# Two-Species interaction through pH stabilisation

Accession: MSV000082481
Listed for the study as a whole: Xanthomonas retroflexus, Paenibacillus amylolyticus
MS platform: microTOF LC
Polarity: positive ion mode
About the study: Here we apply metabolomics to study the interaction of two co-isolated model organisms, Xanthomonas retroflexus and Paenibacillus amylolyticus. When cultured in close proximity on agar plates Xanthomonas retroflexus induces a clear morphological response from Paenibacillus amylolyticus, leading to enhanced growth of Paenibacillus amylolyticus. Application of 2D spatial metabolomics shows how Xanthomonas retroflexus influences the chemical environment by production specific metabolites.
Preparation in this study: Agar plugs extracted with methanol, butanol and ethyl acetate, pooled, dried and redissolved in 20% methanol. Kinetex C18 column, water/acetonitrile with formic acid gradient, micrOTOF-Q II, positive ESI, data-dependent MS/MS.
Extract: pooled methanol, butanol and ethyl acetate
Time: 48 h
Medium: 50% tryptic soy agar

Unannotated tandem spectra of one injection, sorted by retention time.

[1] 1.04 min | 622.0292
peaks = [
    (287.9511,18),
    (331.9579,35),
    (351.9622,17),
    (353.9573,15),
    (393.9723,44),
    (413.9772,28),
    (415.9733,22),
    (455.9893,29),
    (475.9944,44),
    (477.9887,57),
    (540.0040,159),
    (541.0135,22),
    (558.0168,63),
    (622.0287,999)
]

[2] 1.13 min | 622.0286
peaks = [
    (289.9480,23),
    (329.9594,16),
    (331.9591,29),
    (351.9655,23),
    (393.9710,41),
    (413.9761,27),
    (415.9751,27),
    (455.9901,23),
    (475.9942,37),
    (477.9880,61),
    (540.0057,144),
    (541.0089,21),
    (558.0153,41),
    (622.0300,999)
]

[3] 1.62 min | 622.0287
peaks = [
    (269.9400,15),
    (289.9490,14),
    (331.9592,25),
    (351.9624,16),
    (393.9714,65),
    (413.9754,27),
    (415.9747,18),
    (455.9872,30),
    (475.9906,40),
    (477.9879,63),
    (540.0033,150),
    (541.0062,24),
    (558.0157,43),
    (622.0291,999)
]

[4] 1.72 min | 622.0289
peaks = [
    (269.9465,20),
    (289.9504,23),
    (331.9551,47),
    (351.9635,19),
    (393.9730,48),
    (413.9766,24),
    (415.9698,25),
    (455.9871,29),
    (475.9949,37),
    (477.9843,57),
    (540.0055,133),
    (541.0076,15),
    (558.0179,41),
    (622.0280,999)
]

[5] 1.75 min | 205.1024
peaks = [
    (91.0616,87),
    (115.0625,445),
    (117.0662,324),
    (118.0729,999),
    (119.0757,111),
    (130.0719,215),
    (132.0876,230),
    (142.0729,294),
    (143.0793,636),
    (144.0862,292),
    (146.0666,470),
    (159.0969,129),
    (170.0665,202),
    (188.0763,68)
]

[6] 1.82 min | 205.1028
peaks = [
    (91.0612,101),
    (115.0619,488),
    (116.0659,76),
    (117.0658,378),
    (118.0733,999),
    (119.0757,112),
    (130.0720,201),
    (132.0868,304),
    (142.0725,311),
    (143.0794,749),
    (144.0867,366),
    (146.0667,599),
    (159.0975,86),
    (170.0664,196)
]

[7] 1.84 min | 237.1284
peaks = [
    (103.0606,127),
    (120.0893,999),
    (121.0910,121),
    (166.0936,55)
]

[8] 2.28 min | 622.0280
peaks = [
    (289.9468,24),
    (309.9503,13),
    (331.9588,20),
    (351.9649,11),
    (393.9723,40),
    (413.9769,22),
    (415.9730,18),
    (455.9907,37),
    (475.9941,35),
    (477.9896,39),
    (540.0053,127),
    (541.0071,16),
    (558.0154,46),
    (622.0283,999)
]

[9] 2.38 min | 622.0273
peaks = [
    (289.9462,15),
    (331.9548,27),
    (351.9631,20),
    (353.9605,14),
    (393.9721,48),
    (413.9817,24),
    (415.9771,32),
    (455.9887,32),
    (475.9928,34),
    (477.9879,51),
    (540.0060,145),
    (541.0015,18),
    (558.0167,31),
    (622.0306,999)
]

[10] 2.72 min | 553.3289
peaks = [
    (147.0829,157),
    (183.1555,129),
    (211.1502,270),
    (227.1087,70),
    (244.1348,999),
    (245.1383,125)
]

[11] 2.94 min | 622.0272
peaks = [
    (289.9471,20),
    (290.9328,16),
    (331.9612,40),
    (351.9612,17),
    (393.9741,49),
    (413.9767,33),
    (415.9730,27),
    (455.9891,34),
    (475.9957,41),
    (477.9883,69),
    (540.0053,136),
    (541.0072,14),
    (558.0187,40),
    (622.0295,999)
]

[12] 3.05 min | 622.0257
peaks = [
    (269.9449,19),
    (289.9479,21),
    (331.9580,20),
    (351.9664,26),
    (393.9764,43),
    (413.9787,28),
    (415.9759,25),
    (455.9903,30),
    (475.9959,42),
    (477.9909,56),
    (540.0081,171),
    (541.0116,25),
    (558.0189,45),
    (622.0312,999)
]

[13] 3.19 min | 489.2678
peaks = [
    (120.0889,134),
    (136.0830,272),
    (154.0797,62),
    (217.1382,106),
    (229.1593,813),
    (230.1621,72),
    (235.1475,153),
    (244.1334,48),
    (245.1335,999),
    (246.1357,172)
]

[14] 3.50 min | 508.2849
peaks = [
    (120.0885,194),
    (136.0825,581),
    (155.0881,433),
    (183.1552,361),
    (217.1390,631),
    (229.1573,185),
    (233.1354,272),
    (240.1751,202),
    (244.1700,999),
    (245.1417,174),
    (252.1390,353),
    (261.1275,203),
    (337.2258,938),
    (365.2206,453)
]

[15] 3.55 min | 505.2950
peaks = [
    (120.0880,185),
    (136.0828,445),
    (155.0882,393),
    (183.1557,320),
    (217.1387,664),
    (226.1611,160),
    (233.1330,225),
    (240.1757,240),
    (244.1708,802),
    (245.1364,243),
    (252.1389,378),
    (261.1294,165),
    (337.2257,999),
    (365.2207,516)
]

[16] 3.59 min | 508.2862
peaks = [
    (120.0879,201),
    (136.0831,537),
    (147.1183,160),
    (155.0878,379),
    (183.1549,389),
    (217.1379,720),
    (233.1352,230),
    (244.1711,840),
    (245.1427,243),
    (252.1382,309),
    (261.1276,186),
    (337.2259,999),
    (338.2276,214),
    (365.2212,523)
]

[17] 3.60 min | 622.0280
peaks = [
    (229.1598,16),
    (289.9478,23),
    (326.2108,27),
    (331.9583,21),
    (393.9731,41),
    (413.9766,22),
    (415.9746,21),
    (455.9855,20),
    (475.9940,35),
    (477.9911,44),
    (540.0037,125),
    (541.0078,24),
    (558.0161,49),
    (622.0290,999)
]

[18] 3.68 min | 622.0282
peaks = [
    (229.1575,21),
    (289.9488,17),
    (326.2097,33),
    (331.9595,20),
    (351.9691,17),
    (393.9717,46),
    (413.9774,17),
    (455.9893,33),
    (475.9934,33),
    (477.9904,49),
    (540.0050,132),
    (541.0081,17),
    (558.0147,44),
    (622.0291,999)
]

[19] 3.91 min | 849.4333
peaks = [
    (244.1355,290),
    (245.1367,46),
    (324.1635,45),
    (341.1854,999),
    (342.1889,167),
    (446.2156,44),
    (474.2094,102),
    (526.2598,48),
    (530.7863,43),
    (684.3477,108),
    (685.3452,52)
]

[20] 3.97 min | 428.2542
peaks = [
    (169.1387,367),
    (171.1192,338),
    (197.1339,430),
    (199.1148,445),
    (263.1423,456),
    (280.1697,221),
    (296.2010,311),
    (298.1801,999),
    (299.1845,144),
    (360.1939,88),
    (369.2520,143),
    (395.2630,99),
    (397.2448,629),
    (398.2468,104)
]

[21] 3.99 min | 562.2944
peaks = [
    (120.0882,341),
    (169.1386,141),
    (197.1351,104),
    (209.0994,106),
    (217.1371,184),
    (226.1585,260),
    (263.1441,999),
    (264.1478,151),
    (274.1586,108),
    (303.1748,126),
    (326.1748,206),
    (373.2263,139),
    (389.2199,168),
    (536.2828,166)
]

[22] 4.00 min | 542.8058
peaks = [
    (119.0887,84),
    (169.1383,234),
    (197.1336,305),
    (230.1207,373),
    (263.1437,999),
    (264.1472,199),
    (280.1708,72),
    (296.1999,257),
    (297.2056,61),
    (298.1792,147),
    (331.1613,104),
    (360.1953,501),
    (361.2017,107),
    (397.2490,71)
]

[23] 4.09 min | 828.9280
peaks = [
    (209.0967,68),
    (226.1247,208),
    (244.1351,329),
    (245.1364,60),
    (323.1753,90),
    (341.1861,999),
    (342.1894,178),
    (395.2307,96),
    (406.2107,81),
    (434.2047,225),
    (526.2693,111),
    (531.2535,72),
    (645.3463,58),
    (673.3385,103)
]

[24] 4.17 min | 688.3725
peaks = [
    (116.0783,239),
    (155.0876,175),
    (169.1400,999),
    (197.1339,239),
    (217.1379,100),
    (338.1374,894),
    (339.1410,238),
    (385.2211,110),
    (409.2101,745),
    (410.2303,118),
    (437.2025,624),
    (438.2077,162),
    (573.3168,186),
    (683.3983,135)
]

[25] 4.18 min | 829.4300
peaks = [
    (209.0984,104),
    (226.1255,250),
    (244.1343,390),
    (245.1362,77),
    (323.1758,91),
    (341.1862,999),
    (342.1864,173),
    (395.2312,81),
    (406.2112,90),
    (434.2055,198),
    (526.2656,107),
    (531.2543,78),
    (645.3434,65),
    (673.3394,111)
]

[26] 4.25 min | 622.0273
peaks = [
    (183.1546,16),
    (269.9417,18),
    (331.9572,26),
    (351.2057,51),
    (351.9648,20),
    (393.9761,34),
    (413.9805,33),
    (415.9751,27),
    (455.9894,30),
    (475.9932,40),
    (477.9901,60),
    (540.0051,152),
    (558.0143,53),
    (622.0295,999)
]

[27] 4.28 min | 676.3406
peaks = [
    (120.0882,92),
    (129.1105,85),
    (169.1388,109),
    (181.1025,92),
    (201.1133,128),
    (217.1380,187),
    (226.1613,215),
    (245.1303,117),
    (263.1443,999),
    (264.1470,148),
    (326.1777,95),
    (358.1588,103),
    (376.1726,203),
    (389.2215,94)
]

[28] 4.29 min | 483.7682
peaks = [
    (169.1397,766),
    (184.1451,123),
    (197.1342,710),
    (263.1440,999),
    (264.1449,159),
    (292.1337,179),
    (296.2016,828),
    (297.2070,150),
    (310.1445,352),
    (360.1932,427),
    (381.2160,239),
    (393.2516,186),
    (395.2655,358),
    (409.2105,290)
]

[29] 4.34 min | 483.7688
peaks = [
    (140.0760,191),
    (169.1393,561),
    (197.1341,715),
    (263.1429,999),
    (264.1443,269),
    (292.1326,150),
    (294.1859,138),
    (296.2013,795),
    (310.1428,302),
    (360.1925,453),
    (381.2160,238),
    (393.2531,136),
    (395.2671,326),
    (409.2090,333)
]

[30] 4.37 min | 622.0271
peaks = [
    (245.9416,16),
    (269.9422,18),
    (289.9506,24),
    (331.9578,27),
    (373.9644,16),
    (393.9743,45),
    (413.9780,36),
    (415.9729,27),
    (455.9893,25),
    (475.9912,38),
    (477.9894,68),
    (540.0061,151),
    (558.0185,46),
    (622.0296,999)
]

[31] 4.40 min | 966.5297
peaks = [
    (169.1399,60),
    (263.1451,182),
    (264.1476,52),
    (360.1936,999),
    (361.1990,211),
    (381.2147,108),
    (409.2132,179),
    (410.2115,48),
    (508.2740,300),
    (509.2754,50)
]

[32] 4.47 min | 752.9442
peaks = [
    (183.1557,47),
    (211.1511,58),
    (263.1436,559),
    (264.1465,91),
    (308.2009,40),
    (360.1945,999),
    (361.1982,195),
    (409.2429,40)
]

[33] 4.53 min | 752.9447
peaks = [
    (211.1497,43),
    (263.1430,590),
    (264.1455,102),
    (308.1991,55),
    (360.1935,999),
    (361.1969,201),
    (409.2436,42),
    (638.3494,43)
]

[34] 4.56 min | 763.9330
peaks = [
    (126.0610,51),
    (183.1546,156),
    (211.1488,187),
    (263.1428,524),
    (264.1453,73),
    (308.1988,67),
    (360.1929,999),
    (361.1982,228),
    (382.1759,41),
    (527.8020,60),
    (707.3980,155),
    (707.8969,116),
    (708.4020,72)
]

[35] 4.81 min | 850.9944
peaks = [
    (169.1399,606),
    (183.1550,267),
    (197.1339,137),
    (211.1497,299),
    (231.1762,483),
    (324.2309,145),
    (338.1376,535),
    (409.2099,594),
    (410.2170,135),
    (437.2046,999),
    (438.2066,250),
    (441.3091,308),
    (461.2708,109),
    (550.2870,230)
]

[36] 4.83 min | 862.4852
peaks = [
    (169.1389,567),
    (183.1550,166),
    (197.1321,149),
    (211.1495,233),
    (231.1753,457),
    (324.2295,109),
    (338.1366,445),
    (409.2104,349),
    (437.2036,557),
    (438.2059,172),
    (441.3074,183),
    (500.2876,160),
    (550.2885,157),
    (862.4917,999)
]

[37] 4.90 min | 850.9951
peaks = [
    (169.1396,476),
    (183.1550,209),
    (197.1340,129),
    (211.1498,233),
    (231.1747,481),
    (324.2320,203),
    (338.1385,593),
    (409.2099,690),
    (410.2156,115),
    (437.2039,999),
    (438.2077,237),
    (441.3085,339),
    (550.2880,220),
    (607.3057,114)
]

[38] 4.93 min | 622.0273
peaks = [
    (269.9420,17),
    (289.9480,16),
    (329.9619,17),
    (331.9550,29),
    (351.9623,20),
    (393.9703,53),
    (413.9771,19),
    (415.9733,32),
    (455.9890,26),
    (475.9943,35),
    (477.9889,54),
    (540.0060,130),
    (558.0172,50),
    (622.0298,999)
]

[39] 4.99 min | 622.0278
peaks = [
    (287.9521,14),
    (289.9467,24),
    (331.9587,23),
    (351.9609,26),
    (393.9765,37),
    (413.9761,27),
    (415.9750,19),
    (455.9868,26),
    (475.9955,30),
    (477.9907,59),
    (540.0075,159),
    (541.0037,14),
    (558.0166,50),
    (622.0305,999)
]

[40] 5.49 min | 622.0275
peaks = [
    (289.9488,18),
    (291.9473,16),
    (331.9557,28),
    (351.9645,20),
    (393.9720,39),
    (413.9774,24),
    (415.9785,18),
    (455.9896,32),
    (475.9946,45),
    (477.9891,60),
    (540.0057,134),
    (541.0067,29),
    (558.0148,74),
    (622.0295,999)
]

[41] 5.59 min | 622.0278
peaks = [
    (289.9494,21),
    (331.9584,29),
    (333.9487,17),
    (351.9595,27),
    (393.9704,41),
    (413.9776,25),
    (415.9773,24),
    (455.9880,28),
    (475.9947,51),
    (477.9890,56),
    (540.0052,132),
    (541.0032,22),
    (558.0193,52),
    (622.0294,999)
]

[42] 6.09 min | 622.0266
peaks = [
    (289.9488,18),
    (290.9322,20),
    (331.9596,32),
    (351.9634,20),
    (393.9701,52),
    (413.9757,31),
    (415.9736,28),
    (455.9872,47),
    (475.9933,43),
    (477.9876,61),
    (540.0031,140),
    (541.0076,18),
    (558.0168,38),
    (622.0284,999)
]

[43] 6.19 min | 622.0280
peaks = [
    (289.9437,14),
    (331.9562,27),
    (351.9673,19),
    (373.9696,14),
    (393.9736,40),
    (413.9767,21),
    (415.9712,21),
    (455.9861,31),
    (475.9918,39),
    (477.9898,54),
    (540.0045,136),
    (541.0072,14),
    (558.0134,56),
    (622.0302,999)
]

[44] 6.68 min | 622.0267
peaks = [
    (290.9323,18),
    (311.9494,14),
    (331.9578,32),
    (351.9658,17),
    (393.9727,36),
    (413.9779,27),
    (415.9715,27),
    (455.9842,27),
    (475.9928,41),
    (477.9881,57),
    (540.0041,157),
    (541.0059,23),
    (558.0145,46),
    (622.0295,999)
]

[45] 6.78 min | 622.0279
peaks = [
    (287.9520,22),
    (289.9494,18),
    (331.9559,20),
    (351.9607,32),
    (393.9696,38),
    (413.9754,35),
    (415.9744,31),
    (455.9878,29),
    (475.9906,45),
    (477.9865,59),
    (540.0048,141),
    (541.0035,21),
    (558.0148,46),
    (622.0285,999)
]

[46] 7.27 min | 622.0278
peaks = [
    (269.9407,14),
    (289.9482,22),
    (331.9555,28),
    (351.9646,15),
    (393.9710,40),
    (413.9762,30),
    (415.9732,18),
    (455.9879,34),
    (475.9915,35),
    (477.9862,53),
    (540.0052,148),
    (541.0051,18),
    (558.0140,39),
    (622.0286,999)
]

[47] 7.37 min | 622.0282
peaks = [
    (269.9383,15),
    (289.9479,20),
    (331.9561,35),
    (351.9648,17),
    (393.9713,59),
    (413.9764,31),
    (415.9729,20),
    (455.9876,26),
    (475.9908,35),
    (477.9888,58),
    (540.0062,144),
    (541.0017,19),
    (558.0161,46),
    (622.0286,999)
]

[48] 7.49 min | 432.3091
peaks = [
    (172.1172,116),
    (200.1146,109),
    (218.1236,424),
    (219.1236,44),
    (246.1177,102),
    (386.3068,999),
    (387.3089,235),
    (388.3152,47),
    (432.3103,81)
]

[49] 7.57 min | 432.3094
peaks = [
    (172.1186,167),
    (200.1156,93),
    (218.1227,394),
    (219.1262,102),
    (246.1165,112),
    (264.1258,43),
    (386.3075,999),
    (387.3093,257),
    (388.3110,55),
    (432.3080,105)
]

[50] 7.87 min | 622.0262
peaks = [
    (289.9517,19),
    (309.9551,17),
    (331.9581,28),
    (351.9623,16),
    (393.9709,52),
    (413.9819,18),
    (415.9767,20),
    (455.9904,27),
    (475.9904,48),
    (477.9866,66),
    (540.0032,145),
    (541.0113,17),
    (558.0185,51),
    (622.0289,999)
]

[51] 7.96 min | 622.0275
peaks = [
    (267.9467,15),
    (269.9409,17),
    (287.9502,20),
    (331.9540,18),
    (351.9646,17),
    (393.9731,45),
    (413.9780,21),
    (415.9746,30),
    (455.9856,34),
    (475.9932,42),
    (477.9848,59),
    (540.0056,129),
    (558.0170,48),
    (622.0294,999)
]

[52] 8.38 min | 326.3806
peaks = [
    (186.2273,197),
    (326.3820,999)
]

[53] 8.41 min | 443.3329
peaks = [
    (283.2652,76),
    (340.3245,108),
    (341.3286,38),
    (443.3352,999)
]

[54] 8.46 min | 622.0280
peaks = [
    (269.9377,16),
    (290.9310,18),
    (331.9606,33),
    (351.9638,27),
    (393.9712,47),
    (413.9734,32),
    (415.9736,24),
    (455.9865,43),
    (475.9896,45),
    (477.9859,77),
    (540.0078,141),
    (541.0024,21),
    (558.0181,46),
    (622.0302,999)
]

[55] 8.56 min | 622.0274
peaks = [
    (274.9331,16),
    (287.9536,15),
    (289.9500,20),
    (331.9594,29),
    (351.9609,18),
    (393.9726,37),
    (413.9766,29),
    (415.9760,29),
    (455.9868,34),
    (475.9928,33),
    (477.9888,59),
    (540.0056,136),
    (558.0183,45),
    (622.0287,999)
]

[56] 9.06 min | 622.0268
peaks = [
    (287.9495,19),
    (331.9590,22),
    (351.9638,26),
    (393.9732,49),
    (413.9773,29),
    (415.9734,18),
    (455.9885,33),
    (457.9855,23),
    (475.9904,36),
    (477.9922,50),
    (540.0058,137),
    (541.0093,19),
    (558.0156,55),
    (622.0300,999)
]

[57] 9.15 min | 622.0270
peaks = [
    (289.9470,24),
    (290.9310,18),
    (331.9578,32),
    (351.9604,43),
    (393.9712,43),
    (413.9767,36),
    (415.9752,24),
    (455.9868,36),
    (475.9930,28),
    (477.9859,50),
    (540.0056,138),
    (541.0049,24),
    (558.0165,50),
    (622.0289,999)
]

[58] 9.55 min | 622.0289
peaks = [
    (269.9409,19),
    (289.9490,22),
    (311.9503,19),
    (331.9586,29),
    (393.9720,46),
    (413.9765,23),
    (415.9728,40),
    (455.9890,28),
    (475.9928,44),
    (477.9875,55),
    (540.0067,172),
    (541.0063,19),
    (558.0162,48),
    (622.0287,999)
]

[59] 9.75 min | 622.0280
peaks = [
    (329.9638,18),
    (331.9585,30),
    (351.9677,23),
    (393.9747,46),
    (413.9792,33),
    (415.9734,21),
    (455.9847,39),
    (457.9816,17),
    (475.9914,45),
    (477.9864,54),
    (540.0053,161),
    (541.0029,25),
    (558.0170,52),
    (622.0283,999)
]

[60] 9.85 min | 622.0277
peaks = [
    (229.9300,17),
    (289.9500,25),
    (331.9572,30),
    (351.9661,19),
    (393.9732,62),
    (413.9772,31),
    (415.9728,24),
    (455.9887,40),
    (475.9914,36),
    (477.9894,68),
    (540.0062,139),
    (541.0077,24),
    (558.0146,38),
    (622.0291,999)
]
